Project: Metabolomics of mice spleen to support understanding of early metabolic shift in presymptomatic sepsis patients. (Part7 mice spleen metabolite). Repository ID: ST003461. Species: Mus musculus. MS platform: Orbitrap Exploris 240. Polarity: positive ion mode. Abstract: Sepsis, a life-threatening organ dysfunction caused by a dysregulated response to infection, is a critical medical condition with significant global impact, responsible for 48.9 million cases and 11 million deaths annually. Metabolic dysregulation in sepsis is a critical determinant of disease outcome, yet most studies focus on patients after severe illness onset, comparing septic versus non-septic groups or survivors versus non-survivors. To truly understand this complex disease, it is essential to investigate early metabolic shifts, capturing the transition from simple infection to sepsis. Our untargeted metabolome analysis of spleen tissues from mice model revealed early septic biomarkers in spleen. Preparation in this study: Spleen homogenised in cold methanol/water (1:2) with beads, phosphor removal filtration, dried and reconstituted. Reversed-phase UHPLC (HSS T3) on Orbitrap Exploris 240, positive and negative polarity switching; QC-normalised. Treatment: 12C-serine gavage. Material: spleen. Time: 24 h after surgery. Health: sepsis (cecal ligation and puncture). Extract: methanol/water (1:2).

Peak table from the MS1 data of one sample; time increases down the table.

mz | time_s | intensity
529.370 | 386 | 3.1e5
594.022 | 387 | 1.1e6
347.171 | 387 | 7.2e5
390.740 | 387 | 6.1e5
393.250 | 387 | 4.8e5
635.833 | 387 | 4.3e5
85.327 | 387 | 3.8e5
318.203 | 387 | 3.2e5
635.583 | 387 | 2.6e5
85.328 | 387 | 2.2e6
778.937 | 387 | 2.1e6
519.627 | 387 | 2.1e6
530.273 | 387 | 2.0e6
234.133 | 387 | 2.0e6
303.131 | 387 | 1.7e6
876.955 | 387 | 1.6e6
794.905 | 387 | 1.6e6
317.147 | 387 | 1.3e6
877.204 | 387 | 1.3e6
724.393 | 387 | 1.0e6
724.643 | 387 | 9.6e5
763.398 | 387 | 9.2e5
514.731 | 387 | 8.7e5
877.455 | 387 | 7.6e5
410.262 | 387 | 6.4e5
491.240 | 387 | 6.0e5
876.703 | 387 | 5.6e5
203.086 | 387 | 4.8e5
705.390 | 387 | 4.6e5
702.166 | 387 | 3.7e5
701.766 | 387 | 3.7e5
725.144 | 387 | 3.4e5
545.273 | 387 | 3.1e5
127.075 | 387 | 3.0e5
81.070 | 387 | 2.8e5
579.715 | 387 | 2.7e5
652.854 | 388 | 1.6e6
472.276 | 388 | 1.6e6
644.340 | 388 | 1.4e6
421.256 | 388 | 9.0e5
334.140 | 388 | 8.7e5
316.223 | 388 | 8.4e5
596.834 | 388 | 7.4e5
600.823 | 388 | 5.9e5
597.085 | 388 | 4.5e5
474.763 | 388 | 3.4e5
647.115 | 388 | 3.3e5
336.192 | 388 | 3.2e5
650.810 | 389 | 5.6e5
600.023 | 389 | 5.5e5
612.321 | 389 | 4.9e5
583.377 | 389 | 4.7e5
267.168 | 389 | 4.6e5
726.381 | 389 | 4.2e5
71.036 | 389 | 4.0e5
719.382 | 389 | 3.9e5
751.638 | 389 | 3.8e5
467.896 | 389 | 3.3e5
324.155 | 389 | 3.2e5
346.137 | 389 | 3.1e5
609.337 | 389 | 2.7e5
733.905 | 389 | 2.6e5
314.090 | 389 | 2.4e6
573.817 | 389 | 2.0e6
520.314 | 389 | 1.5e6
573.243 | 389 | 1.5e6
159.092 | 389 | 1.1e6
567.289 | 389 | 6.2e5
117.070 | 389 | 6.1e5
819.122 | 389 | 5.1e5
170.060 | 389 | 3.7e5
249.127 | 389 | 3.6e5
440.250 | 389 | 3.2e5
553.777 | 389 | 2.8e5
538.269 | 390 | 9.8e5
316.127 | 390 | 7.3e5
356.162 | 390 | 7.0e5
185.128 | 390 | 6.1e5
205.083 | 390 | 3.5e5
504.796 | 390 | 3.2e5
685.716 | 390 | 2.9e5
528.936 | 391 | 2.2e6
569.377 | 391 | 1.9e6
373.281 | 391 | 1.5e6
748.135 | 391 | 1.0e6
458.309 | 391 | 8.6e5
438.551 | 391 | 8.2e5
657.323 | 391 | 7.3e5
747.883 | 391 | 6.8e5
421.212 | 391 | 6.6e5
776.770 | 391 | 5.6e5
104.053 | 391 | 4.8e5
790.409 | 391 | 3.8e5
521.281 | 391 | 3.4e5
449.938 | 391 | 3.1e5
350.171 | 391 | 3.0e5
387.260 | 391 | 1.7e6
309.145 | 391 | 1.4e6
646.034 | 391 | 1.2e6
320.124 | 391 | 9.7e5
540.282 | 391 | 7.1e5
790.660 | 391 | 6.7e5
790.911 | 391 | 6.6e5
674.404 | 391 | 5.4e5
792.900 | 391 | 5.1e5
472.800 | 391 | 4.3e5
527.289 | 391 | 4.0e5
486.340 | 391 | 3.2e5
632.931 | 391 | 3.2e5
666.430 | 391 | 3.1e5
635.533 | 391 | 2.9e5
626.811 | 391 | 2.7e5
401.287 | 392 | 2.5e6
533.348 | 392 | 1.3e6
166.086 | 392 | 1.1e6
72.081 | 392 | 9.1e5
244.174 | 392 | 8.5e5
174.149 | 392 | 5.9e5
446.260 | 392 | 5.9e5
302.207 | 392 | 5.2e5
666.348 | 392 | 4.9e5
618.098 | 392 | 4.7e5
409.242 | 392 | 4.1e5
393.210 | 392 | 3.7e5
685.461 | 392 | 3.0e5
823.461 | 392 | 2.9e5
617.847 | 392 | 2.9e5
505.296 | 392 | 2.8e5
614.076 | 393 | 2.0e6
918.474 | 393 | 1.9e6
451.219 | 393 | 1.7e6
613.826 | 393 | 1.5e6
642.583 | 393 | 1.2e6
770.918 | 393 | 9.3e5
818.098 | 393 | 7.6e5
449.240 | 393 | 6.5e5
666.096 | 393 | 6.3e5
392.218 | 393 | 6.1e5
614.578 | 393 | 6.0e5
770.668 | 393 | 5.9e5
487.290 | 393 | 5.8e5
695.104 | 393 | 4.4e5
334.732 | 393 | 4.0e5
471.221 | 393 | 3.8e5
665.846 | 393 | 3.6e5
528.682 | 393 | 3.6e5
702.837 | 393 | 3.6e5
674.082 | 393 | 3.5e5
694.852 | 393 | 3.5e5
674.332 | 393 | 3.5e5
73.401 | 393 | 3.5e5
717.706 | 393 | 3.2e5
473.201 | 393 | 3.2e5
693.873 | 393 | 3.0e5
694.603 | 393 | 3.0e5
416.250 | 393 | 2.7e5
274.176 | 393 | 1.5e6
642.833 | 393 | 1.5e6
631.717 | 393 | 7.1e5
503.324 | 393 | 5.8e5
381.724 | 393 | 5.4e5
285.205 | 393 | 5.1e5
257.150 | 393 | 4.9e5
256.166 | 393 | 4.8e5
485.251 | 393 | 4.5e5
252.166 | 393 | 4.4e5
608.822 | 393 | 4.4e5
856.441 | 393 | 3.6e5
445.782 | 393 | 3.2e5
285.124 | 394 | 1.1e6
164.074 | 394 | 1.0e6
320.161 | 394 | 9.0e5
362.207 | 394 | 3.7e5
345.213 | 394 | 3.3e5
490.940 | 394 | 2.7e5
120.081 | 395 | 2.4e6
334.176 | 395 | 2.2e6
651.917 | 395 | 1.8e6
132.102 | 395 | 1.7e6
434.947 | 395 | 1.7e6
332.218 | 395 | 1.6e6
253.152 | 395 | 1.5e6
364.187 | 395 | 1.2e6
435.211 | 395 | 5.3e5
326.148 | 395 | 5.2e5
289.095 | 395 | 4.6e5
493.303 | 395 | 4.5e5
201.123 | 395 | 3.4e5
580.293 | 395 | 3.3e5
735.906 | 395 | 3.1e5
386.169 | 395 | 3.0e5
354.200 | 395 | 3.0e5
511.759 | 395 | 2.7e5
540.259 | 395 | 1.1e6
483.238 | 395 | 7.9e5
327.137 | 395 | 4.4e5
656.850 | 395 | 2.7e5
86.096 | 396 | 2.2e6
469.602 | 396 | 1.5e6
495.318 | 396 | 1.1e6
130.086 | 396 | 7.5e5
377.185 | 396 | 5.2e5
542.799 | 396 | 4.0e5
415.219 | 397 | 2.4e6
267.168 | 397 | 2.3e6
256.166 | 397 | 2.1e6
257.150 | 397 | 2.1e6
699.418 | 397 | 1.9e6
644.909 | 397 | 1.6e6
430.275 | 397 | 1.3e6
331.989 | 397 | 1.2e6
655.396 | 397 | 9.5e5
466.614 | 397 | 8.8e5
336.192 | 397 | 8.6e5
650.706 | 397 | 7.3e5
437.201 | 397 | 7.0e5
418.217 | 397 | 7.0e5
288.192 | 397 | 6.8e5
592.838 | 397 | 6.0e5
490.286 | 397 | 5.9e5
302.207 | 397 | 5.5e5
384.190 | 397 | 4.9e5
187.108 | 397 | 4.4e5
491.799 | 397 | 4.1e5
458.309 | 397 | 3.9e5
498.340 | 397 | 3.6e5
134.081 | 397 | 3.2e5
492.050 | 397 | 2.9e5
296.158 | 397 | 2.3e6
642.351 | 397 | 1.3e6
642.101 | 397 | 8.6e5
368.161 | 397 | 8.3e5
630.805 | 397 | 6.2e5
856.133 | 397 | 6.1e5
646.773 | 397 | 3.8e5
497.480 | 397 | 3.4e5
454.766 | 397 | 3.1e5
68.925 | 397 | 3.0e5
169.086 | 397 | 2.7e5
316.223 | 398 | 2.3e6
338.205 | 398 | 9.6e5
774.300 | 398 | 7.0e5
533.659 | 398 | 4.7e5
495.767 | 398 | 4.7e5
399.260 | 398 | 4.7e5
187.096 | 398 | 4.3e5
739.095 | 398 | 4.2e5
405.215 | 398 | 4.0e5
677.890 | 398 | 3.3e5
407.229 | 398 | 3.2e5
555.321 | 398 | 2.7e5
447.228 | 399 | 1.1e6
776.590 | 399 | 1.0e6
776.447 | 399 | 9.7e5
774.587 | 399 | 9.7e5
774.445 | 399 | 8.5e5
776.303 | 399 | 6.8e5
783.732 | 399 | 6.6e5
774.730 | 399 | 6.4e5
905.854 | 399 | 5.9e5
903.350 | 399 | 5.5e5
903.183 | 399 | 5.5e5
791.738 | 399 | 5.4e5
397.748 | 399 | 5.3e5
911.849 | 399 | 5.1e5
791.881 | 399 | 5.0e5
776.876 | 399 | 5.0e5
679.516 | 399 | 5.0e5
914.019 | 399 | 4.4e5
781.587 | 399 | 4.3e5
906.020 | 399 | 4.2e5
911.680 | 399 | 4.1e5
923.528 | 399 | 4.1e5
429.211 | 399 | 3.3e5
557.329 | 399 | 2.7e5
906.184 | 399 | 2.6e5
690.289 | 399 | 2.2e6
392.218 | 399 | 1.7e6
776.733 | 399 | 9.3e5
753.865 | 399 | 8.7e5
754.008 | 399 | 8.4e5
701.280 | 399 | 7.7e5
793.884 | 399 | 7.6e5
681.329 | 399 | 7.3e5
905.686 | 399 | 6.8e5
783.589 | 399 | 6.7e5
689.786 | 399 | 6.6e5
753.721 | 399 | 5.9e5
668.873 | 399 | 5.9e5
761.008 | 399 | 5.9e5
925.864 | 399 | 5.8e5
546.898 | 399 | 5.8e5
914.186 | 399 | 5.5e5
879.173 | 399 | 5.2e5
879.340 | 399 | 4.9e5
793.741 | 399 | 4.7e5
74.483 | 399 | 4.7e5
679.642 | 399 | 4.6e5
783.877 | 399 | 4.3e5
781.447 | 399 | 4.2e5
794.026 | 399 | 4.1e5
774.874 | 399 | 4.1e5
547.098 | 399 | 4.1e5
350.206 | 399 | 3.8e5
679.391 | 399 | 3.7e5
679.768 | 399 | 3.6e5
914.354 | 399 | 3.6e5
926.197 | 399 | 3.5e5
74.538 | 399 | 3.5e5
485.237 | 399 | 3.1e5
923.862 | 399 | 3.0e5
781.731 | 399 | 3.0e5
685.311 | 399 | 3.0e5
793.597 | 399 | 3.0e5
776.159 | 399 | 2.8e5
694.773 | 399 | 2.8e5
262.165 | 399 | 2.6e5
225.121 | 400 | 2.1e6
631.844 | 400 | 1.8e6
73.760 | 400 | 1.7e6
631.594 | 400 | 1.4e6
277.118 | 400 | 1.1e6
382.245 | 400 | 1.1e6
841.790 | 400 | 9.4e5
754.151 | 400 | 7.8e5
143.118 | 400 | 7.0e5
73.816 | 400 | 6.8e5
642.874 | 400 | 6.8e5
632.346 | 400 | 6.1e5
887.841 | 400 | 6.1e5
171.113 | 400 | 5.6e5
443.250 | 400 | 5.4e5
831.817 | 400 | 4.7e5
899.517 | 400 | 4.6e5
486.291 | 400 | 4.5e5
761.150 | 400 | 4.4e5
683.371 | 400 | 4.3e5
794.170 | 400 | 4.0e5
925.694 | 400 | 3.7e5
771.159 | 400 | 3.7e5
887.673 | 400 | 3.5e5
683.621 | 400 | 3.4e5
771.445 | 400 | 3.2e5
682.302 | 400 | 2.9e5
213.160 | 401 | 2.3e6
290.150 | 401 | 2.2e6
717.864 | 401 | 2.2e6
771.303 | 401 | 6.9e5
375.203 | 401 | 6.6e5
899.350 | 401 | 5.4e5
740.449 | 401 | 4.8e5
585.319 | 401 | 4.6e5
679.866 | 401 | 3.7e5
312.132 | 401 | 3.5e5
560.845 | 401 | 3.3e5
604.862 | 401 | 3.2e5
84.960 | 401 | 2.8e5
689.107 | 401 | 2.3e6
918.473 | 401 | 1.2e6
813.929 | 401 | 1.1e6
689.859 | 401 | 1.1e6
956.816 | 401 | 1.0e6
566.276 | 401 | 8.2e5
261.144 | 401 | 8.0e5
458.309 | 401 | 7.2e5
267.168 | 401 | 6.9e5
510.328 | 401 | 5.8e5
813.679 | 401 | 5.2e5
680.117 | 401 | 3.8e5
483.646 | 401 | 3.6e5
544.094 | 401 | 2.8e5
435.259 | 402 | 1.8e6
160.076 | 402 | 1.7e6
267.134 | 402 | 1.1e6
185.128 | 402 | 8.0e5
710.906 | 402 | 7.1e5
157.133 | 402 | 6.7e5
289.116 | 402 | 4.1e5
159.092 | 402 | 3.8e5
480.251 | 403 | 2.5e6
336.137 | 403 | 1.0e6
366.202 | 403 | 5.8e5
267.180 | 403 | 3.2e5
373.187 | 403 | 3.0e5
257.149 | 403 | 2.3e6
275.160 | 403 | 1.8e6
419.209 | 403 | 1.1e6
664.105 | 403 | 1.1e6
412.209 | 403 | 1.0e6
285.121 | 403 | 4.2e5
884.803 | 403 | 3.9e5
496.291 | 403 | 3.7e5
397.184 | 403 | 3.6e5
73.065 | 403 | 2.7e5
554.811 | 403 | 2.6e5
520.333 | 404 | 2.0e6
582.786 | 404 | 9.3e5
309.181 | 404 | 7.7e5
275.113 | 404 | 6.8e5
237.123 | 404 | 5.3e5
